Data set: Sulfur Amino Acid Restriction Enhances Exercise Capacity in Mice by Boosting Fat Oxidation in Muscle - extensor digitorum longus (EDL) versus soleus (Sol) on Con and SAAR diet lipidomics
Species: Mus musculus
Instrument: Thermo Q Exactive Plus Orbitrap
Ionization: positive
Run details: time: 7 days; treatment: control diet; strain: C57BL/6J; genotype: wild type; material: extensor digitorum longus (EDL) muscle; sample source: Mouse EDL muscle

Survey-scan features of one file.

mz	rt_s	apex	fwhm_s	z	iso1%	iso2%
421.440	668	6.0e5	10	-	-	-
551.326	668	5.8e5	8	-	-	-
630.465	668	5.3e5	8	1	47	-
552.535	668	5.2e5	35	1	38	-
333.315	668	4.2e5	70	-	-	-
386.326	668	3.2e5	11	-	-	-
537.879	669	1.0e6	14	1	15	-
343.299	669	9.2e5	73	1	27	-
386.379	669	9.2e5	13	-	-	-
331.299	669	8.8e5	69	1	27	-
841.578	669	8.0e5	25	1	25	-
597.936	669	7.3e5	14	-	-	-
430.352	669	6.3e5	8	-	-	-
341.284	669	5.4e5	45	-	-	-
376.318	669	5.3e5	8	-	-	-
379.356	669	5.3e5	84	1	26	-
528.499	669	4.6e5	18	1	32	-
592.566	669	3.8e5	42	-	-	-
433.404	669	3.3e5	28	-	-	-
358.307	671	1.1e6	8	-	-	-
319.299	671	1.0e6	13	1	23	-
468.383	671	5.8e5	8	-	-	-
474.430	671	5.4e5	63	1	33	-
477.430	671	3.4e5	14	-	-	-
326.341	671	3.2e5	10	-	-	-
796.512	672	1.4e6	17	1	48	9
505.461	672	7.8e5	17	1	36	-
580.434	672	7.3e5	11	1	30	-
817.579	672	5.9e5	31	-	-	-
476.446	672	4.7e5	50	1	30	-
437.446	674	6.0e5	7	-	-	-
534.524	675	5.8e5	10	1	40	-
864.575	675	3.5e5	27	1	61	-
256.263	675	3.1e5	14	-	-	-
658.459	676	6.9e5	32	1	50	-
670.459	676	6.8e5	35	1	51	-
402.336	676	4.8e5	10	-	-	-
508.509	676	4.6e5	13	1	33	-
522.524	676	4.3e5	13	-	-	-
447.264	676	3.2e5	7	-	-	-
552.483	678	9.7e5	10	1	32	-
409.403	678	7.3e5	15	1	30	-
796.548	678	5.3e5	15	1	53	-
778.501	678	4.8e5	22	1	51	-
644.443	679	6.3e5	32	1	48	-
426.430	679	3.8e5	13	-	-	-
489.428	681	9.0e5	11	1	33	-
382.307	681	8.9e5	10	-	-	-
467.445	681	7.8e5	10	1	32	-
405.383	681	6.6e5	8	1	33	-
566.550	681	5.5e5	13	1	35	-
324.326	681	3.6e5	8	-	-	-
484.472	681	3.6e5	11	-	-	-
536.540	682	2.2e6	8	1	38	6
510.524	682	1.6e6	10	1	38	-
459.417	682	1.4e6	10	1	31	-
524.540	682	1.2e6	10	1	40	-
482.493	682	1.2e6	10	1	30	-
461.446	682	9.5e5	8	1	31	-
719.644	682	7.2e5	7	1	54	-
580.566	683	1.3e6	15	1	37	-
606.582	683	7.8e5	15	1	37	-
836.542	683	6.6e5	13	1	56	-
822.528	683	6.4e5	18	-	-	-
884.543	683	4.1e5	10	1	58	-
524.504	685	2.1e6	15	1	32	-
298.310	685	2.1e6	10	1	23	-
507.477	685	2.0e6	15	1	35	-
594.582	685	1.5e6	15	1	41	-
608.598	685	5.6e5	15	1	47	-
537.488	685	3.4e5	17	-	-	-
372.325	686	4.3e5	8	-	-	-
453.466	686	4.0e5	10	-	-	-
368.294	686	3.4e5	11	-	-	-
980.609	688	4.8e5	10	1	61	-
326.341	688	4.8e5	10	-	-	-
798.587	689	2.7e6	8	1	52	13
492.404	689	1.8e6	10	1	36	-
450.357	689	9.8e5	11	1	28	-
508.457	689	8.1e5	11	1	26	-
444.368	689	6.2e5	15	-	-	-
429.240	689	5.9e5	10	1	33	-
481.415	689	4.9e5	13	-	-	-
400.341	689	4.8e5	10	-	-	-
480.368	689	4.3e5	10	-	-	-
823.531	689	3.3e5	17	-	-	-
261.148	689	3.3e5	10	-	-	-
408.325	690	2.0e6	10	1	34	-
495.430	690	6.1e5	11	1	43	-
336.312	690	4.6e5	10	-	-	-
357.299	690	3.7e5	11	-	-	-
783.574	692	7.3e5	8	1	59	-
950.635	692	6.2e5	15	1	70	-
776.580	693	3.8e5	11	1	52	-
470.420	695	2.3e6	10	1	31	5
393.296	695	1.5e6	10	1	22	-
416.373	695	7.1e5	10	-	-	-
259.190	695	7.0e5	10	-	-	-
444.404	695	6.8e5	10	-	-	-
388.342	695	3.6e5	11	-	-	-
748.548	696	5.3e5	11	1	45	-
458.420	696	4.2e5	11	-	-	-
378.230	696	4.0e5	10	-	-	-
780.517	697	9.9e5	17	1	45	11
345.315	699	7.7e5	83	-	-	-
582.545	699	6.9e5	27	1	39	-
374.326	699	6.0e5	9	-	-	-
341.305	699	4.5e5	13	-	-	-
808.548	700	1.1e6	10	1	50	15
802.735	700	8.6e5	34	-	-	-
320.175	700	7.2e5	10	-	-	-
361.345	700	5.5e5	55	-	-	-
360.168	700	4.4e5	10	-	-	-
437.291	700	3.8e5	9	-	-	-
464.431	702	7.1e5	11	-	-	-
814.559	703	1.6e6	10	1	48	-
519.513	703	6.4e5	11	1	40	-
658.292	703	4.6e5	10	-	-	-
818.590	705	1.5e6	24	1	48	-
368.185	705	6.5e5	10	1	23	-
616.613	705	3.6e5	11	1	42	-
762.506	705	3.5e5	20	-	-	-
575.305	706	1.2e6	10	1	34	29
662.410	706	5.4e5	9	1	43	25
648.394	706	4.0e5	10	1	42	-
400.341	706	3.6e5	28	-	-	-
386.341	707	5.0e5	16	1	30	-
352.357	707	3.4e5	10	-	-	-
542.478	709	7.3e5	17	1	33	-
385.346	709	6.0e5	11	-	-	-
381.315	709	5.8e5	11	1	25	-
838.558	710	2.7e6	11	1	48	-
273.257	710	3.2e5	17	-	-	-
874.566	712	1.1e6	10	1	46	-
453.430	712	4.3e5	13	1	34	-
832.512	712	3.3e5	11	1	51	-
437.446	713	2.4e6	11	1	35	-
477.383	713	8.1e5	11	-	-	-
303.304	713	7.9e5	10	1	31	-
463.368	713	7.2e5	10	-	-	-
489.383	713	6.7e5	10	-	-	-
379.320	713	6.7e5	10	1	29	-
790.558	713	5.1e5	10	1	51	-
514.462	713	4.9e5	39	1	45	-
494.565	713	4.7e5	11	1	43	-
535.508	713	3.4e5	33	-	-	-
383.399	714	1.8e6	10	1	20	-
374.341	714	1.6e6	10	1	27	-
552.535	714	7.5e5	36	1	39	-
282.279	714	5.0e5	21	-	-	-
672.402	714	4.7e5	13	1	37	-
268.263	714	4.3e5	11	-	-	-
254.247	714	4.1e5	11	-	-	-
473.317	716	6.6e5	10	1	33	-
549.487	716	4.4e5	13	-	-	-
560.422	716	4.0e5	7	-	-	-
738.527	716	3.4e5	8	-	-	-
381.372	717	9.0e5	38	1	29	-
614.598	717	8.2e5	11	1	50	-
576.417	717	4.0e5	6	-	-	-
750.600	719	9.2e5	15	1	43	-
489.312	719	9.0e5	10	1	35	-
564.534	719	3.9e5	17	-	-	-
996.641	719	3.9e5	8	-	-	-
630.385	719	3.8e5	11	-	-	-
642.629	720	2.0e6	11	1	51	-
479.243	720	1.5e6	14	1	19	-
367.356	720	8.9e5	53	1	30	-
252.021	720	7.6e5	11	-	-	-
484.378	720	6.4e5	12	1	38	-
658.292	720	4.9e5	8	-	-	-
469.119	720	4.8e5	11	-	-	-
254.018	720	4.5e5	10	-	-	-
676.303	720	3.3e5	6	-	-	-
376.297	721	1.6e6	7	-	-	-
444.368	721	1.4e6	10	-	-	-
531.281	721	1.3e6	11	1	29	-
840.573	721	1.1e6	8	1	50	-
513.270	721	1.1e6	12	1	25	-
417.372	721	8.2e5	64	-	-	-
343.299	721	8.1e5	28	-	-	-
332.157	721	5.8e5	10	-	-	-
423.346	721	4.5e5	11	-	-	-
750.506	721	4.0e5	15	-	-	-
512.300	721	3.8e5	28	-	-	-
347.330	721	3.6e5	52	-	-	-
479.320	721	3.5e5	29	-	-	-
360.105	721	3.4e5	6	-	-	-
888.572	723	2.5e6	8	1	55	16
358.201	723	2.5e6	33	-	-	-
449.323	723	2.3e6	8	1	23	-
393.297	723	2.1e6	12	1	20	27
822.563	723	2.0e6	12	1	52	24
423.214	723	2.0e6	11	1	24	-
950.635	723	1.7e6	10	1	66	23
357.315	723	1.6e6	56	1	28	-
359.330	723	1.5e6	53	-	-	-
955.590	723	1.4e6	8	1	63	-
483.271	723	1.4e6	12	1	24	-
844.546	723	1.2e6	10	1	50	29
774.564	723	1.0e6	10	1	50	-
848.579	723	1.0e6	10	1	50	-
517.459	723	9.6e5	10	1	38	-
363.156	723	9.1e5	12	-	-	-
882.528	723	9.0e5	12	1	62	22
568.530	723	8.7e5	15	1	43	-
860.541	723	8.7e5	8	1	47	-
820.547	723	7.4e5	10	1	55	-
445.328	723	7.3e5	7	-	-	-
573.485	723	7.1e5	10	-	-	-
698.285	723	7.0e5	7	-	-	-
481.365	723	6.8e5	11	-	-	-
587.501	723	6.7e5	11	-	-	-
467.349	723	6.2e5	10	-	-	-
389.339	723	6.1e5	10	-	-	-
506.360	723	5.9e5	7	-	-	-
266.172	723	5.8e5	12	-	-	-
605.512	723	5.7e5	10	-	-	-
428.313	723	5.7e5	6	-	-	-
259.169	723	5.6e5	17	-	-	-
461.338	723	5.6e5	8	-	-	-
477.333	723	5.6e5	11	-	-	-
336.287	723	5.6e5	6	-	-	-
564.366	723	5.1e5	7	-	-	-
548.307	723	5.1e5	11	-	-	-
451.339	723	5.1e5	10	-	-	-
477.318	723	4.9e5	7	-	-	-
460.363	723	4.9e5	11	-	-	-
905.515	723	4.9e5	8	-	-	-
491.101	723	4.8e5	6	-	-	-
852.514	723	4.7e5	6	-	-	-
399.323	723	4.7e5	11	-	-	-
845.673	723	4.6e5	17	-	-	-
677.357	723	4.5e5	11	-	-	-
467.385	723	4.5e5	11	-	-	-
589.517	723	4.5e5	12	-	-	-
796.512	723	4.5e5	10	-	-	-
717.553	723	4.4e5	8	-	-	-
721.584	723	4.4e5	11	-	-	-
904.509	723	4.4e5	11	-	-	-
404.315	723	4.1e5	8	-	-	-
749.596	723	4.1e5	7	-	-	-
426.357	723	3.9e5	11	-	-	-
465.333	723	3.9e5	11	-	-	-
469.365	723	3.7e5	10	-	-	-
531.438	723	3.7e5	6	-	-	-
304.261	723	3.7e5	8	-	-	-
603.496	723	3.6e5	10	-	-	-
515.443	723	3.6e5	6	-	-	-
377.281	723	3.6e5	8	-	-	-
405.298	723	3.6e5	14	-	-	-
358.308	723	3.4e5	10	-	-	-
453.334	723	3.4e5	12	-	-	-
421.328	724	2.4e6	8	1	26	19
463.354	724	2.2e6	11	1	35	-
864.573	724	2.0e6	8	1	47	-
842.590	724	2.0e6	10	1	56	-
465.370	724	1.7e6	10	1	36	-
748.488	724	1.5e6	8	1	45	-
726.507	724	1.4e6	11	1	52	-
707.605	724	1.3e6	11	1	49	-
363.286	724	1.3e6	8	-	-	-
407.313	724	1.2e6	11	1	27	-
739.574	724	1.1e6	10	1	40	-
451.354	724	1.0e6	8	1	28	-
439.356	724	9.7e5	18	1	43	-
796.546	724	9.2e5	8	1	55	-
800.580	724	9.0e5	10	1	48	-
487.448	724	8.2e5	7	-	-	-
479.349	724	7.3e5	11	1	32	-
427.356	724	6.6e5	38	1	31	-
487.375	724	6.5e5	8	-	-	-
593.942	724	6.2e5	11	-	-	-
435.344	724	5.9e5	11	-	-	-
751.631	724	5.8e5	11	1	52	-
557.490	724	5.7e5	8	-	-	-
437.339	724	5.6e5	11	-	-	-
467.205	724	5.5e5	10	-	-	-
471.214	724	5.4e5	12	-	-	-
453.370	724	5.3e5	10	-	-	-
449.338	724	5.3e5	10	-	-	-
399.346	724	5.2e5	31	-	-	-
870.563	724	5.1e5	8	1	56	-
403.356	724	4.7e5	29	-	-	-
433.328	724	4.6e5	8	-	-	-
465.319	724	4.6e5	6	-	-	-
559.506	724	4.4e5	6	-	-	-
379.296	724	4.3e5	10	-	-	-
463.340	724	4.2e5	10	-	-	-
441.224	724	4.0e5	17	-	-	-
507.365	724	3.9e5	7	-	-	-
850.250	724	3.8e5	7	-	-	-
447.344	724	3.7e5	8	-	-	-
714.506	724	3.7e5	8	-	-	-
739.595	724	3.7e5	18	-	-	-
433.292	724	3.5e5	10	-	-	-
388.320	724	3.4e5	8	-	-	-
670.253	724	3.4e5	6	-	-	-
301.216	724	3.3e5	11	-	-	-
690.507	724	3.2e5	8	-	-	-
381.167	724	3.2e5	14	-	-	-
499.093	725	1.7e6	8	1	23	66
377.302	725	1.3e6	10	-	-	-
465.466	725	1.2e6	11	1	29	-
798.563	725	9.9e5	10	1	46	-
355.299	725	9.3e5	88	1	25	-
806.533	725	8.8e5	28	1	47	-
533.884	725	8.0e5	8	-	-	-
433.365	725	6.8e5	12	-	-	-
397.307	725	6.7e5	11	-	-	-
593.906	725	6.5e5	7	-	-	-
590.195	725	6.5e5	7	-	-	-
597.936	725	6.4e5	14	-	-	-
696.269	725	6.1e5	7	-	-	-
678.299	725	5.9e5	6	-	-	-
329.242	725	5.7e5	15	-	-	-
321.239	725	5.4e5	11	-	-	-
691.314	725	5.2e5	12	-	-	-
332.292	725	5.2e5	10	-	-	-
822.187	725	5.0e5	7	-	-	-
428.373	725	4.9e5	17	-	-	-
776.580	725	4.7e5	17	-	-	-
415.356	725	4.4e5	56	-	-	-
712.488	725	4.3e5	6	-	-	-
489.356	725	4.2e5	14	-	-	-
447.323	725	4.1e5	8	-	-	-
416.373	725	4.1e5	8	-	-	-
890.492	725	4.0e5	6	-	-	-
463.136	725	3.9e5	10	-	-	-
736.488	725	3.9e5	6	-	-	-
391.317	725	3.9e5	6	-	-	-
828.516	725	3.8e5	7	-	-	-
485.360	725	3.8e5	10	-	-	-
645.543	725	3.7e5	11	-	-	-
441.297	725	3.6e5	14	-	-	-
407.330	725	3.6e5	59	-	-	-
477.355	725	3.6e5	11	-	-	-
454.108	725	3.5e5	6	-	-	-
615.532	725	3.5e5	10	-	-	-
293.208	725	3.4e5	11	-	-	-
806.569	725	3.3e5	11	-	-	-
824.544	727	2.6e6	14	1	47	14
675.543	727	2.2e6	8	1	41	-
752.522	727	1.9e6	10	1	43	-
697.526	727	1.8e6	7	1	34	-
846.525	727	1.8e6	8	1	38	-
774.504	727	1.5e6	7	1	50	-
585.240	727	1.5e6	10	1	27	-
836.541	727	1.3e6	8	1	51	-
418.258	727	1.3e6	32	1	28	-
447.381	727	1.1e6	11	1	30	-
385.245	727	9.6e5	8	-	-	-
575.502	727	8.5e5	19	-	-	-
482.493	727	8.2e5	11	-	-	-
868.509	727	7.6e5	8	1	63	-
355.320	727	6.4e5	11	-	-	-
466.258	727	6.4e5	17	-	-	-
570.546	727	6.0e5	11	1	41	-
863.555	727	5.9e5	8	-	-	-
541.386	727	5.8e5	8	-	-	-
529.459	727	4.5e5	7	-	-	-
425.377	727	4.5e5	32	-	-	-
359.204	727	4.3e5	59	-	-	-
557.381	727	4.2e5	7	-	-	-
339.325	727	4.0e5	17	-	-	-
341.305	727	4.0e5	14	-	-	-
405.333	727	3.7e5	11	-	-	-
526.316	727	3.6e5	18	-	-	-
503.480	727	3.6e5	8	-	-	-
447.419	727	3.4e5	28	-	-	-
728.259	727	3.3e5	6	-	-	-
868.605	727	3.2e5	7	-	-	-
814.559	728	1.9e6	8	1	45	-
478.316	728	1.3e6	28	-	-	-
326.341	728	5.5e5	8	-	-	-
501.393	728	3.7e5	10	-	-	-
533.492	728	3.2e5	15	-	-	-
718.617	728	3.1e5	71	-	-	-
365.302	730	1.1e6	11	-	-	-
367.155	730	9.7e5	8	-	-	-
830.494	730	4.4e5	10	-	-	-
639.438	730	4.3e5	7	-	-	-
449.435	731	1.1e6	14	1	31	-
466.462	731	6.2e5	10	1	32	-
660.609	731	4.5e5	7	-	-	-
783.672	732	6.8e5	13	1	52	-
676.303	732	5.7e5	10	-	-	-
623.386	732	5.4e5	8	1	41	-
371.315	732	5.1e5	17	-	-	-
754.739	732	4.9e5	15	-	-	-
736.729	732	4.8e5	10	1	51	-
514.462	732	4.6e5	35	-	-	-
797.688	732	4.4e5	8	1	46	-
494.493	732	4.4e5	13	-	-	-
463.487	732	3.3e5	17	-	-	-
808.512	734	1.1e6	13	1	45	-
802.736	734	8.8e5	13	-	-	-
902.575	734	8.6e5	8	1	42	-
846.729	734	5.1e5	42	-	-	-
459.302	734	4.5e5	10	-	-	-
